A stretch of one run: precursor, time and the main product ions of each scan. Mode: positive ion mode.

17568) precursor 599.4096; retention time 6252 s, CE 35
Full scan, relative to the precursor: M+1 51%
```text
507.3233 100
581.4902 56
221.1101 19
563.3578 10
391.3622 9
281.2300 8
299.2399 8
441.3269 7
209.0464 7
373.3562 6
```

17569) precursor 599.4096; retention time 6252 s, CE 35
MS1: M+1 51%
```text
582.5040 100
508.3643 81
581.7543 25
507.2878 23
564.4260 21
221.0988 18
222.1749 7
378.2114 6
442.4414 6
281.1724 6
```

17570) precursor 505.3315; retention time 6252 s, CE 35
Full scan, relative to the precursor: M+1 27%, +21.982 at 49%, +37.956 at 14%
```text
269.2005 100
487.2299 81
217.1142 27
271.2042 24
370.9988 21
149.0867 16
387.3214 13
469.4249 11
405.3581 10
353.2120 9
```

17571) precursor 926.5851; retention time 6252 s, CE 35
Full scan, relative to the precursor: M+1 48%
```text
796.8199 100
868.8939 96
908.8170 96
907.8867 91
894.6072 62
689.4957 51
697.7070 51
864.9120 50
838.9099 48
909.7552 34
```

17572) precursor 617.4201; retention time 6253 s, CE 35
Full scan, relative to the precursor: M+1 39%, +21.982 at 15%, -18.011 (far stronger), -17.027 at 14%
```text
599.5027 100
559.5128 59
571.4553 26
529.4938 26
567.0233 22
573.4659 19
299.1917 13
457.3812 10
598.5620 10
503.5690 10
```

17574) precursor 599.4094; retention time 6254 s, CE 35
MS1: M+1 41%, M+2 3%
```text
582.4525 100
508.3586 68
581.7216 19
507.3515 18
564.5096 14
221.1636 11
222.1316 8
378.2491 8
352.3510 7
494.3914 6
```

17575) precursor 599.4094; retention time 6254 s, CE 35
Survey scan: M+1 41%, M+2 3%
```text
583.4608 100
509.2929 35
543.4377 29
565.5137 14
373.2422 9
555.6584 8
361.1635 8
518.1541 7
526.4757 6
557.5698 6
```

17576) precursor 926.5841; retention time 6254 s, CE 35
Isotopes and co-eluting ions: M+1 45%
```text
909.1996 100
587.0404 86
910.0215 85
586.0527 74
568.4675 55
869.1379 54
839.7010 49
869.7573 42
881.9470 37
599.3926 36
```

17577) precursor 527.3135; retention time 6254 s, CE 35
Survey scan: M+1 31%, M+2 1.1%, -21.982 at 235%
```text
393.2299 100
```

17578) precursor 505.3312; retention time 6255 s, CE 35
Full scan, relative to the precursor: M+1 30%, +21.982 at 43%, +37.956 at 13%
```text
488.3838 100
269.2130 25
270.1912 23
418.4156 14
470.3714 12
268.2282 10
271.1626 9
272.2609 9
284.3455 9
446.3507 8
```

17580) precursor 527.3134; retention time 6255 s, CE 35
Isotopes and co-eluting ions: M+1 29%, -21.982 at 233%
```text
393.1920 100
```

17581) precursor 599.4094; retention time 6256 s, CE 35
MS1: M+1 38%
```text
583.3760 100
543.6033 34
513.5423 22
565.4749 20
509.4027 16
557.1902 16
542.9933 14
375.4009 13
393.3452 12
328.1135 12
```

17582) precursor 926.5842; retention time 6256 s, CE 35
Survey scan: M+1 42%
```text
586.4692 100
568.1075 39
869.9010 39
867.7957 33
908.9422 30
585.2163 26
494.5121 25
555.1594 23
723.1722 22
725.6584 20
```

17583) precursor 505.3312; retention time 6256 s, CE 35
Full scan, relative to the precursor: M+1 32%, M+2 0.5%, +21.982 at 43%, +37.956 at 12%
```text
488.2428 100
270.1654 67
269.1374 52
470.2338 23
272.2366 23
271.2254 13
406.3938 12
372.1260 11
148.9697 11
218.2028 11
```

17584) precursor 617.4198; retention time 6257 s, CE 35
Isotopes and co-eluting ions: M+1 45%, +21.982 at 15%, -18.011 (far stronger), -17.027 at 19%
```text
599.5948 100
559.5464 68
529.5331 28
598.8206 23
513.4464 22
557.5300 13
571.3983 12
561.4689 11
293.1401 10
434.9606 10
```

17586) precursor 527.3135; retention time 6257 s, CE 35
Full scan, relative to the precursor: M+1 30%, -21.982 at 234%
```text
393.2435 100
```

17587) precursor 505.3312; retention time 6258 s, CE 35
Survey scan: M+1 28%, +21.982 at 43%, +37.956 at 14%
```text
488.2855 100
270.1958 52
269.1799 45
406.3651 21
470.3899 20
217.2030 16
372.0806 14
272.1852 14
149.0220 13
432.2701 12
```

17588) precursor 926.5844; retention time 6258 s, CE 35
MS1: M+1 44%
```text
586.6187 100
585.5321 57
839.7337 33
909.6514 31
838.7213 26
533.6219 17
866.0549 17
649.6872 17
869.8160 17
867.6882 17
```

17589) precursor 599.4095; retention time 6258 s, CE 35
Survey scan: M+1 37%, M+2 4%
```text
583.5272 100
543.4269 48
509.5430 20
487.1974 18
553.5710 16
557.4006 16
541.2861 15
513.5119 15
526.5121 14
469.2485 13
```

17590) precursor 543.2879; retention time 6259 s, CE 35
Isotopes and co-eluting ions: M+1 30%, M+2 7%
```text
409.2012 100
```

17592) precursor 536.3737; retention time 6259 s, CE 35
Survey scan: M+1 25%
```text
281.1178 100
519.0701 75
518.4608 60
503.0779 51
476.4765 18
502.4294 14
298.3701 10
448.3322 8
487.1136 7
321.3412 6
```

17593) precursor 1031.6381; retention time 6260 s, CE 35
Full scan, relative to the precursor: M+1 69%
```text
1013.8403 100
401.2619 84
971.7800 84
931.8263 69
673.6104 52
329.0515 44
915.8320 31
995.6299 28
```

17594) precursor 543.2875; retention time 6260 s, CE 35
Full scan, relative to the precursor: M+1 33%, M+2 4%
```text
409.0925 100
```

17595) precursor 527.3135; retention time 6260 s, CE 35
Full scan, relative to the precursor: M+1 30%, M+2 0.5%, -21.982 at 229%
```text
394.2245 100
393.2465 87
```

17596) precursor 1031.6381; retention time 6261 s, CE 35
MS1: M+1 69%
```text
930.5027 100
895.4437 98
611.0237 90
972.5493 86
970.7188 79
973.8386 75
626.5967 56
646.9496 55
883.6252 53
702.8194 52
```

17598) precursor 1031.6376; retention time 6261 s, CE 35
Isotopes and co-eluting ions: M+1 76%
```text
971.7378 100
867.9857 64
406.1723 49
897.4734 47
883.5387 43
953.6536 33
654.4558 32
743.1743 31
987.9580 31
972.8488 27
```

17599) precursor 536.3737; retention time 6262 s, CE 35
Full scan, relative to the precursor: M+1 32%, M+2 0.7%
```text
518.8943 100
281.1224 86
503.0588 37
517.7289 16
521.0743 14
487.3925 13
505.1341 10
392.9947 8
478.7733 6
219.1242 6
```

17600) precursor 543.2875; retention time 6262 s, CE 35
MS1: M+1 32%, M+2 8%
```text
409.1138 100
```

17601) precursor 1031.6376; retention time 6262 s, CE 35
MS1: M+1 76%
```text
1014.4807 100
884.3634 79
972.7253 56
558.2958 55
918.6244 52
553.2369 49
657.3129 48
848.4497 38
646.4330 32
777.9668 29
```

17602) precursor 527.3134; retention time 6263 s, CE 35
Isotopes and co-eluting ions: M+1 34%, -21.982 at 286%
```text
394.2327 100
393.2485 86
```

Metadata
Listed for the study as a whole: Petroselinum crispum, blank sample
Instrument: LTQ-FT (Thermo Fisher Scientific)
Sample: tissue: shoot; cultivar: Paramount; organism: Petroselinum crispum; treatment: greenhouse grown, 15N labeled
Project: LC-MS analysis of parsley
